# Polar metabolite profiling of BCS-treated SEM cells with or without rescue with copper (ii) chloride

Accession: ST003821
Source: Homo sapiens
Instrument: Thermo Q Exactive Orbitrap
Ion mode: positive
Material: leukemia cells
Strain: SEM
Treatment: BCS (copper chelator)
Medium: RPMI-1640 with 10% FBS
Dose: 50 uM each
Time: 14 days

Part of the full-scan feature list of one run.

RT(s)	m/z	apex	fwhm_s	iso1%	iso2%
115	434.311	1.1e7	10	24	-
115	118.065	7.1e6	12	10	-
115	311.185	6.5e6	9	21	6
115	360.179	6.2e6	10	26	-
115	105.033	5.7e6	10	-	-
115	441.125	2.5e6	12	25	-
115	744.586	2.3e6	16	-	-
115	319.225	1.9e6	12	23	-
115	327.007	1.7e6	13	-	-
115	401.205	1.7e6	9	-	-
115	329.004	1.7e6	13	-	-
115	678.463	1.4e6	12	37	-
115	77.038	1.4e6	10	-	-
115	265.179	1.2e6	12	-	-
115	463.363	1.1e6	12	-	-
115	556.300	9.2e5	13	-	-
115	78.174	8.7e5	9	-	-
117	332.148	6.0e7	10	19	2
117	470.067	4.5e7	6	-	-
117	530.287	4.6e6	10	23	-
117	373.174	3.8e6	9	27	-
117	701.552	3.1e6	10	30	-
117	650.436	2.4e6	12	37	-
117	676.447	2.2e6	12	41	-
117	205.158	1.7e6	10	-	-
117	184.073	1.4e6	19	-	-
117	171.138	1.3e6	12	-	-
117	731.602	1.1e6	16	-	-
117	815.629	1.1e6	17	-	-
117	717.585	9.2e5	15	-	-
117	811.662	9.0e5	16	-	-
117	554.284	8.9e5	9	-	-
117	791.619	8.6e5	18	-	-
117	84.507	8.3e5	13	-	-
118	703.569	2.2e7	15	43	11
118	862.619	1.5e6	19	53	-
118	315.194	1.1e6	24	-	-
118	689.552	1.0e6	13	36	-
118	622.403	9.7e5	10	-	-
120	239.128	8.5e6	9	12	-
120	260.164	2.5e6	10	15	-
120	572.332	2.1e6	9	33	-
120	358.367	2.0e6	13	23	-
120	149.062	1.9e6	12	-	-
120	813.678	1.6e6	22	52	-
120	675.536	1.5e6	12	45	-
120	317.210	1.3e6	16	-	-
120	303.231	1.0e6	12	-	-
120	550.351	9.8e5	9	-	-
121	228.195	1.7e7	10	14	-
121	264.078	5.7e6	9	17	32
121	309.226	1.5e6	9	-	-
121	502.292	1.4e6	10	-	-
121	378.986	1.4e6	10	-	-
121	211.169	1.3e6	10	-	-
121	193.159	1.1e6	10	-	-
121	301.215	1.0e6	15	-	-
123	214.180	8.7e5	12	-	-
124	335.105	1.8e7	9	19	4
124	160.043	1.4e7	9	7	5
124	176.070	6.7e6	9	11	-
124	524.371	3.6e6	9	27	-
124	217.107	1.3e6	9	-	-
124	356.013	9.3e5	9	-	-
124	352.131	8.8e5	7	-	-
124	357.087	8.3e5	7	-	-
125	211.096	1.1e7	9	10	-
125	251.185	4.9e6	9	12	-
125	522.355	1.8e6	9	32	-
125	163.133	1.6e6	7	-	-
125	393.158	1.2e6	7	-	-
125	250.063	1.0e6	10	-	-
125	225.196	8.3e5	9	-	-
127	496.339	2.7e6	10	28	-
127	233.081	1.7e6	9	-	-
127	392.169	1.6e6	9	20	-
127	331.189	9.6e5	16	-	-
128	216.196	1.5e6	9	-	-
130	226.180	1.3e7	7	14	-
130	244.190	7.9e6	7	15	-
130	237.169	1.3e6	7	-	-
130	198.185	1.1e6	7	-	-
130	371.325	9.2e5	10	23	-
131	432.279	1.2e6	9	20	-
133	459.067	1.1e7	9	23	8
133	193.143	2.5e6	7	-	-
133	388.253	1.9e6	7	-	-
133	236.047	9.4e5	9	-	-
134	343.294	4.3e6	7	21	-
136	135.102	5.3e6	7	7	-
136	344.226	2.9e6	6	15	-
136	212.164	1.7e6	7	-	-
137	222.031	4.4e6	7	11	32
139	300.201	3.1e6	6	-	-
139	445.051	3.0e6	6	21	-
139	302.195	2.3e6	4	-	-
139	283.175	2.0e6	6	-	-
139	427.094	1.4e6	6	-	-
139	310.248	1.3e6	6	-	-
139	251.175	1.3e6	7	-	-
139	137.060	1.3e6	24	-	-
139	172.133	1.2e6	16	-	-
139	400.242	1.0e6	6	-	-
140	192.159	1.9e7	7	10	-
140	239.066	1.2e7	6	-	-
140	239.149	1.1e7	6	-	-
140	256.175	2.7e6	6	-	-
140	154.050	1.1e6	7	-	-
140	198.149	9.9e5	6	-	-
140	443.231	9.6e5	7	-	-
140	174.149	8.5e5	7	-	-
142	195.123	2.3e7	13	9	1
142	521.083	5.1e6	7	30	7
142	431.035	1.1e6	7	-	-
142	133.086	8.1e5	13	-	-
143	212.149	1.4e6	13	-	-
145	137.071	1.1e6	12	-	-
151	114.091	7.3e6	15	7	-
151	139.087	1.0e6	15	-	-
152	167.081	2.5e6	15	9	-
157	127.039	4.5e6	14	7	-
157	256.081	1.3e6	12	11	-
160	138.091	2.0e6	14	9	-
161	125.071	1.3e6	17	8	-
164	151.096	1.3e7	15	7	-
164	168.123	3.5e6	15	6	-
164	171.076	1.9e6	15	7	-
164	89.060	8.7e5	17	-	-
170	431.035	9.4e5	18	23	-
172	197.044	5.1e6	17	11	-
172	521.083	3.8e6	30	28	7
172	111.055	1.1e6	11	-	-
173	169.097	2.7e6	14	8	-
173	96.044	1.4e6	9	-	-
176	137.071	1.4e6	15	7	-
178	155.081	1.2e7	12	8	1
178	417.020	3.0e6	18	19	8
178	201.087	2.8e6	11	8	-
179	83.060	1.6e6	15	-	-
179	84.044	1.6e6	8	-	-
179	202.180	1.1e6	20	12	-
184	123.055	6.5e6	14	7	-
193	242.066	1.6e6	12	9	-
193	156.065	9.4e5	15	-	-
205	141.066	3.7e6	19	7	-
209	289.091	4.2e6	19	13	3
209	127.039	4.2e6	21	7	-
209	878.871	4.1e6	21	35	34
209	149.071	8.4e5	19	-	-
211	185.092	2.7e7	18	9	1
211	466.906	4.8e6	28	-	-
211	167.081	2.4e6	16	10	-
212	101.071	1.4e6	15	-	-
214	873.915	3.7e6	25	36	33
214	122.096	1.8e6	35	-	-
214	152.070	8.1e5	15	9	-
215	170.081	5.0e6	15	8	-
215	482.904	1.2e6	35	-	-
215	468.902	9.2e5	26	-	-
215	467.909	8.7e5	26	-	-
216	450.932	1.4e7	25	15	13
216	477.949	8.2e6	45	17	18
216	187.060	1.5e6	22	11	-
218	232.154	3.6e6	25	12	-
218	127.087	2.7e6	20	8	-
218	217.070	8.6e5	32	15	-
219	113.071	5.0e6	16	6	-
219	99.055	1.5e6	6	-	-
219	846.897	1.2e6	18	36	27
219	143.081	1.1e6	6	-	-
222	212.095	1.1e7	77	7	5
224	445.976	1.6e8	79	19	13
224	410.939	2.7e6	74	17	-
224	257.077	2.4e6	55	-	-
225	99.055	2.4e6	10	5	-
227	445.944	1.2e6	74	16	14
228	445.951	1.2e6	47	-	-
230	143.081	4.4e6	15	7	-
237	446.009	1.1e6	73	-	-
238	449.967	8.6e5	74	-	-
240	171.076	3.7e6	20	9	-
241	180.087	2.1e6	28	8	-
243	172.060	2.2e6	23	9	-
257	841.941	1.1e6	70	-	-
257	243.050	1.1e6	50	-	-
257	141.066	1.1e6	9	7	-
265	143.081	1.1e7	22	-	-
266	114.066	1.5e6	6	-	-
268	157.097	1.7e6	36	-	-
273	114.066	3.8e6	13	4	-
273	89.997	9.3e5	34	-	-
275	129.066	4.7e6	10	5	-
275	220.118	3.3e6	80	-	-
276	117.085	2.5e6	16	4	-
284	149.023	2.1e6	20	-	-
285	148.060	1.5e6	48	6	-
285	89.996	1.2e6	12	-	-
297	89.996	1.0e6	12	-	-
298	201.087	2.2e6	23	-	-
298	187.108	1.1e6	26	-	-
301	176.113	2.1e7	7	-	-
305	171.076	8.8e5	26	-	-
307	88.076	2.4e6	7	-	-
310	166.086	1.3e7	22	9	-
310	120.081	6.9e6	22	8	-
310	128.101	1.5e6	19	-	-
311	176.113	3.3e7	17	-	-
311	129.105	2.0e7	22	-	-
311	175.110	2.6e6	19	-	-
311	202.071	1.6e6	19	12	-
313	89.997	1.3e6	16	-	-
317	413.982	2.4e6	76	-	-
320	173.092	7.1e6	16	8	1
320	89.996	1.4e6	7	-	-
323	149.023	2.1e6	19	-	-
323	130.159	1.6e6	6	-	-
324	132.102	2.3e6	6	-	-
330	86.096	2.4e6	7	-	-
334	192.087	1.5e6	19	-	-
336	86.096	3.4e6	6	-	-
342	810.976	1.2e7	83	-	-
342	118.086	1.2e6	6	-	-
342	528.074	8.7e5	38	28	-
343	414.004	3.5e8	83	18	8
343	378.967	4.2e6	83	16	11
346	809.973	3.4e7	84	-	-
346	811.971	7.5e6	86	31	11
346	168.011	2.6e6	93	-	-
346	89.997	1.6e6	22	-	-
351	353.115	2.2e6	9	19	4
351	204.123	1.5e6	23	12	-
352	398.975	2.2e6	9	15	11
355	364.988	3.1e6	90	15	8
355	197.044	1.2e6	16	10	-
355	90.055	1.1e6	6	-	-
355	367.004	1.1e6	20	19	-
356	118.086	4.3e7	16	6	-
356	215.055	8.1e6	29	11	1
356	351.009	3.4e6	98	-	-
356	114.091	1.3e6	122	-	-
356	336.023	9.8e5	41	-	-
356	301.048	8.3e5	16	11	-
358	86.096	1.1e7	10	-	-
358	168.011	4.6e6	32	7	5
359	337.030	7.0e6	77	15	8
359	133.105	3.2e6	7	-	-
359	203.055	1.0e6	50	11	-
361	335.015	1.2e6	40	-	-
361	138.116	1.1e6	10	-	-
364	132.102	4.4e7	12	7	-
364	139.119	3.8e7	19	0	-
364	86.096	1.2e7	13	5	-
364	418.960	8.3e6	34	15	9
364	92.110	8.1e6	19	-	-
364	814.929	4.1e6	37	-	-
364	149.023	2.7e6	38	-	-
364	816.927	1.0e6	38	32	11
368	90.055	3.9e6	25	3	-
371	434.934	2.1e6	53	18	15
371	815.932	1.6e6	38	-	-
372	149.023	2.5e6	40	-	-
375	120.066	4.0e6	37	-	-
378	102.055	5.1e6	29	4	-
386	133.032	4.5e6	22	6	5
387	156.072	3.3e7	21	-	-
387	150.058	1.2e7	22	5	5
387	109.063	1.7e6	21	-	-
387	155.069	1.5e6	21	-	-
387	158.068	1.5e6	21	-	-
389	138.049	1.1e7	22	1	4
389	188.071	6.0e6	19	11	-
390	205.097	4.8e6	22	12	-
390	141.066	3.1e6	15	7	-
390	159.076	2.8e6	16	7	-
390	232.081	1.8e6	21	9	-
406	102.128	3.4e6	21	7	-
408	203.103	2.2e6	21	8	-
414	234.077	1.1e6	59	8	-
417	185.092	2.2e6	10	8	-
417	158.154	1.9e6	19	10	-
418	388.986	5.5e6	7	13	7
418	219.097	1.6e6	9	7	-
418	404.960	1.0e6	9	-	-
418	257.063	9.9e5	7	-	-
418	203.139	8.3e5	18	14	-
420	367.004	8.9e6	9	14	8
420	436.141	3.9e6	9	16	3
420	201.087	3.0e6	9	8	-
420	130.050	2.5e6	9	5	-
420	257.077	1.8e6	7	12	-
420	171.076	1.4e6	10	-	-
420	189.087	1.1e6	9	-	-
420	154.050	9.7e5	9	-	-
420	174.040	9.7e5	7	-	-
420	199.060	9.7e5	7	-	-
420	229.082	8.4e5	9	-	-
421	139.050	5.9e6	9	6	-
421	148.060	2.1e6	9	-	-
421	176.038	1.8e6	9	-	-
421	168.029	1.7e6	9	-	-
421	202.071	1.3e6	9	-	-
421	205.118	1.2e6	12	-	-
421	245.077	1.1e6	12	12	-
421	182.048	1.0e6	7	-	-
421	158.027	9.7e5	9	-	-
421	214.071	8.0e5	9	-	-
423	194.048	8.0e6	9	5	5
423	157.061	7.6e6	10	6	-
423	120.066	6.8e6	16	4	-
423	114.091	1.5e6	71	-	-
423	146.027	9.8e5	9	-	-
424	303.081	1.5e6	9	11	-
424	217.082	1.1e6	10	-	-
426	124.100	2.0e7	10	-	-
426	118.086	1.5e7	10	6	-
426	77.091	5.0e6	9	-	-
426	173.056	3.0e6	10	7	-
426	72.081	2.2e6	10	5	-
426	155.010	8.0e5	7	-	-
430	144.982	1.5e6	166	-	-
432	121.081	1.5e6	6	-	-
432	296.131	8.6e5	279	-	-
433	114.091	1.5e6	105	-	-
433	116.066	1.5e6	15	-	-
436	116.071	2.1e8	16	0	-
436	122.084	5.2e7	15	-	-
436	117.074	1.2e7	15	7	-
436	149.023	2.7e6	49	-	-
436	75.075	2.5e6	15	-	-
437	70.065	4.5e6	15	6	-
452	165.055	4.8e6	7	10	-
454	192.108	3.9e7	15	-	-
454	182.081	1.9e7	13	9	-
454	145.100	9.8e6	13	-	-
454	174.085	8.9e6	13	-	-
454	88.112	5.6e6	25	6	-
454	136.076	5.6e6	13	9	-
454	130.068	3.5e6	13	-	-
454	191.105	2.4e6	13	-	-
454	156.074	1.8e6	13	-	-
454	123.044	1.8e6	13	8	-
454	147.044	9.7e5	13	10	-
454	119.049	8.2e5	13	7	-
455	189.087	9.1e6	13	7	-
455	206.102	5.5e6	19	9	-
455	171.076	4.2e6	12	7	15
455	127.076	1.9e6	15	-	-
455	219.097	1.2e6	19	9	-
455	88.076	1.1e6	235	-	-
455	128.071	8.1e5	13	-	-
458	170.092	1.6e6	18	8	-
463	217.082	2.8e6	22	9	-
463	122.081	1.0e6	13	-	-
464	187.071	5.4e6	22	7	-
466	162.112	1.1e7	13	7	-
466	169.061	9.1e5	22	7	-
472	146.118	4.4e6	13	7	-
484	175.108	3.0e6	10	5	-
485	166.053	1.5e7	10	5	5
485	172.067	5.4e6	10	-	-
485	104.071	2.5e6	33	4	-
485	149.027	1.4e6	10	-	-
487	203.066	2.1e7	10	8	-
487	185.056	8.2e6	10	7	-
487	167.045	3.1e6	10	-	-
487	137.035	2.6e6	10	-	-
487	155.045	1.0e6	10	-	-
488	192.050	4.8e7	18	7	1
488	173.201	1.6e6	614	11	-
488	122.096	1.4e6	114	-	-
488	333.059	1.2e6	10	12	-
488	328.103	1.0e6	13	-	-
488	502.121	8.9e5	9	22	-
489	306.129	1.8e6	13	13	-
489	247.092	1.6e6	12	11	-
489	102.055	8.8e5	24	-	-
489	472.109	8.2e5	9	26	-
491	204.087	3.7e6	10	8	-
491	438.099	2.5e6	9	14	-
491	171.113	2.5e6	173	-	-
491	303.049	1.1e6	12	-	-
492	269.039	4.3e6	9	7	4
494	247.058	1.7e7	12	7	2
494	205.068	1.1e7	10	6	-
494	298.093	1.8e6	12	-	-
494	344.090	1.4e6	10	11	-
494	220.081	1.2e6	40	-	-
494	173.021	1.1e6	10	-	-
494	385.128	9.0e5	13	-	-
495	212.095	5.1e7	15	8	5
495	323.011	1.2e7	10	8	8
495	713.062	5.9e6	12	9	76
495	319.004	4.7e6	9	10	9
495	189.037	3.4e6	13	4	-
495	236.076	3.0e6	15	8	-
495	202.035	2.9e6	9	8	-
495	709.067	2.5e6	12	9	-
495	446.052	1.6e6	10	-	-
495	336.052	1.2e6	12	-	-
495	499.056	1.1e6	10	-	-
